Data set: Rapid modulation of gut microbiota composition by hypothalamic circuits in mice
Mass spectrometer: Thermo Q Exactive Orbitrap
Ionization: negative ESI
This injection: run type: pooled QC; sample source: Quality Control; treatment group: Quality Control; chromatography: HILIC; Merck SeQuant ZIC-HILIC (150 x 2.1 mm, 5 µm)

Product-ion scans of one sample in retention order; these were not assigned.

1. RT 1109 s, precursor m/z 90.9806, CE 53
'82.539': 87,
'70.966': 98,
'68.049': 88,
'65.748': 90,
'63.387': 100,
'62.142': 87,
'56.635': 84,
'54.513': 76

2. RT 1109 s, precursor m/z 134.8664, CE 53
'134.867': 53,
'92.026': 100,
'91.991': 8,
'89.025': 23,
'66.010': 16,
'65.015': 45

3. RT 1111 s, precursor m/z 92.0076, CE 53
'69.051': 100,
'68.618': 94

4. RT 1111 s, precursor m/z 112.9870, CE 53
'112.987': 3,
'91.992': 2,
'68.996': 100

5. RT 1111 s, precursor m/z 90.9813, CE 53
'87.855': 89,
'85.845': 99,
'75.093': 95,
'73.238': 100,
'52.346': 75

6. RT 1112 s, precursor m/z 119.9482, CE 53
'91.991': 8,
'77.912': 7,
'61.988': 100,
'53.938': 5

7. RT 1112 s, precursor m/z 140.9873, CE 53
'128.651': 96,
'126.596': 100,
'126.291': 92,
'114.274': 87,
'101.862': 90,
'86.572': 100,
'69.561': 80,
'67.527': 74,
'55.606': 70,
'51.606': 68

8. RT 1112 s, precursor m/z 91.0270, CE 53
'80.406': 86,
'74.620': 100,
'71.426': 83,
'70.678': 84,
'51.021': 84,
'50.748': 74

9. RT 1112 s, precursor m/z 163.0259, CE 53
'95.076': 29,
'91.991': 38,
'61.988': 100

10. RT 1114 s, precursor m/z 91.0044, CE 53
'86.729': 86,
'83.344': 86,
'73.616': 100,
'63.236': 62,
'54.268': 65

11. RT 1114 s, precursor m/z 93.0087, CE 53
'90.684': 100,
'75.249': 85,
'74.757': 82,
'66.793': 89,
'64.995': 87,
'50.687': 78

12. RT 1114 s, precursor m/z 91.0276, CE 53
'91.030': 100,
'88.047': 85,
'79.646': 92,
'71.964': 90,
'67.488': 76,
'66.321': 85

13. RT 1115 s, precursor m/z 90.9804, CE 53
'79.270': 76,
'74.973': 87,
'71.352': 76,
'70.031': 77,
'69.125': 88,
'59.411': 88,
'57.021': 100,
'51.606': 62

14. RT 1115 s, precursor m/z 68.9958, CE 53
'54.529': 100,
'50.675': 82,
'50.651': 93,
'50.168': 86

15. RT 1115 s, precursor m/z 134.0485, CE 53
'134.049': 100,
'107.037': 53,
'91.990': 40,
'60.066': 22,
'53.905': 20

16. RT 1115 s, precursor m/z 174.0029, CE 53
'165.458': 15,
'76.352': 12,
'72.919': 12,
'68.345': 14,
'64.191': 12,
'61.988': 100,
'60.464': 11,
'51.914': 11

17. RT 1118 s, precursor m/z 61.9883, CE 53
'61.988': 100

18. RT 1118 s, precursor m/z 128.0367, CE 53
'128.037': 100,
'91.991': 21,
'91.095': 9,
'90.963': 8,
'52.939': 7

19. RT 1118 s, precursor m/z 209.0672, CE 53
'149.915': 73,
'104.170': 83,
'91.991': 100,
'68.297': 73,
'60.488': 51,
'60.360': 52

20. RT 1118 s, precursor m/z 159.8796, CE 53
'159.880': 60,
'154.132': 16,
'141.870': 80,
'61.988': 100,
'51.078': 13

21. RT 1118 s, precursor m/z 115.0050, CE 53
'91.989': 74,
'86.150': 43,
'71.014': 100,
'68.803': 46,
'57.880': 46,
'57.192': 47,
'53.774': 46

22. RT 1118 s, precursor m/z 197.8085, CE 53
'197.809': 29,
'162.840': 77,
'160.844': 34,
'70.900': 12,
'61.988': 100,
'58.917': 12

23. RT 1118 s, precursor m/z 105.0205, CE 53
'105.021': 44,
'91.992': 18,
'72.993': 15,
'59.014': 100,
'56.965': 9

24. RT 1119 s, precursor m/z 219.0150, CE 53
'190.108': 33,
'157.918': 31,
'154.949': 100,
'91.992': 75,
'68.996': 76

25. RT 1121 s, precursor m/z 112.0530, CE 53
'112.053': 100,
'91.727': 3,
'83.030': 3,
'81.187': 3,
'68.996': 3,
'68.376': 2,
'57.492': 3,
'56.636': 3,
'54.216': 2

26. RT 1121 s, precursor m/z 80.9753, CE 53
'65.322': 92,
'59.363': 92,
'59.139': 91,
'57.609': 92,
'56.410': 95,
'54.195': 100

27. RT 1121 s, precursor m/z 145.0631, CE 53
'128.876': 96,
'118.859': 96,
'81.956': 94,
'68.095': 100

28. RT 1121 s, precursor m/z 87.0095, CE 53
'87.010': 100,
'62.926': 73,
'56.422': 74,
'55.499': 69,
'51.438': 76

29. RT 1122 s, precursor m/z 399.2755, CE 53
'330.199': 91,
'197.123': 93,
'193.046': 77,
'91.992': 100,
'74.105': 88

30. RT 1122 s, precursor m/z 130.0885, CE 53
'130.088': 5,
'91.994': 5,
'88.041': 7,
'61.988': 100

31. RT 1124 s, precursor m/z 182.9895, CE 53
'112.987': 26,
'68.996': 100

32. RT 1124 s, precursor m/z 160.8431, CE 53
'160.844': 100,
'159.307': 4,
'149.289': 4,
'148.628': 5,
'114.236': 5,
'107.630': 5,
'91.989': 5,
'80.274': 4,
'68.274': 5,
'63.720': 4,
'62.144': 4

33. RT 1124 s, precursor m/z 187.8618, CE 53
'187.862': 6,
'159.880': 41,
'141.869': 58,
'91.990': 2,
'61.988': 100

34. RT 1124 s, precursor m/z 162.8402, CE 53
'162.841': 100,
'95.866': 5,
'95.098': 4,
'61.988': 18

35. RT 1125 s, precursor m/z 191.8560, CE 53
'163.874': 24,
'145.864': 48,
'91.991': 27,
'61.988': 100

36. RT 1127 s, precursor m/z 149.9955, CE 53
'149.997': 91,
'93.498': 100,
'89.106': 89,
'86.503': 93,
'65.077': 76

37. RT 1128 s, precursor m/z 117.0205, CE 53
'117.021': 30,
'102.440': 11,
'99.927': 16,
'73.030': 100,
'64.757': 11,
'57.091': 14,
'52.833': 11,
'52.384': 10

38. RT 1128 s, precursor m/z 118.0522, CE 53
'102.059': 33,
'91.990': 60,
'74.025': 100,
'72.009': 70

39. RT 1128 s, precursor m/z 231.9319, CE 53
'201.303': 32,
'185.294': 30,
'99.927': 58,
'85.349': 31,
'73.554': 28,
'61.988': 100,
'57.512': 27,
'50.946': 27,
'50.269': 24

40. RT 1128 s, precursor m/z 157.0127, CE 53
'92.688': 40,
'89.025': 100,
'83.790': 39,
'76.269': 41,
'74.903': 38,
'73.854': 49

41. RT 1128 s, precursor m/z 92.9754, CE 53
'79.727': 74,
'75.504': 81,
'58.295': 100,
'54.411': 71,
'53.208': 79,
'53.084': 98,
'51.984': 68

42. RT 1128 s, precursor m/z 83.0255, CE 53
'83.026': 100,
'74.839': 30,
'72.453': 29,
'68.996': 32,
'66.600': 33,
'61.206': 30,
'55.011': 32

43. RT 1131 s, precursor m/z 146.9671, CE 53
'61.988': 100

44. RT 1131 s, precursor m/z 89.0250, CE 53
'89.025': 100,
'87.010': 2,
'71.014': 2,
'66.917': 1

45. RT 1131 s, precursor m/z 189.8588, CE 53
'189.860': 6,
'161.877': 40,
'143.866': 58,
'91.992': 4,
'61.988': 100

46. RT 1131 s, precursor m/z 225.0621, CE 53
'95.090': 49,
'91.993': 75,
'81.091': 52,
'61.988': 100

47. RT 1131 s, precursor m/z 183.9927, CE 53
'141.034': 7,
'113.990': 16,
'112.987': 12,
'91.990': 22,
'69.999': 42,
'68.996': 100,
'57.975': 16

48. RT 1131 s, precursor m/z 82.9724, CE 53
'68.087': 100

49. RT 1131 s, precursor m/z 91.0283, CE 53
'79.325': 100,
'69.590': 99

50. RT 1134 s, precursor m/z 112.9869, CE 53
'112.987': 3,
'68.996': 100

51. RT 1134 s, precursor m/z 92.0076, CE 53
'77.413': 100,
'60.222': 79
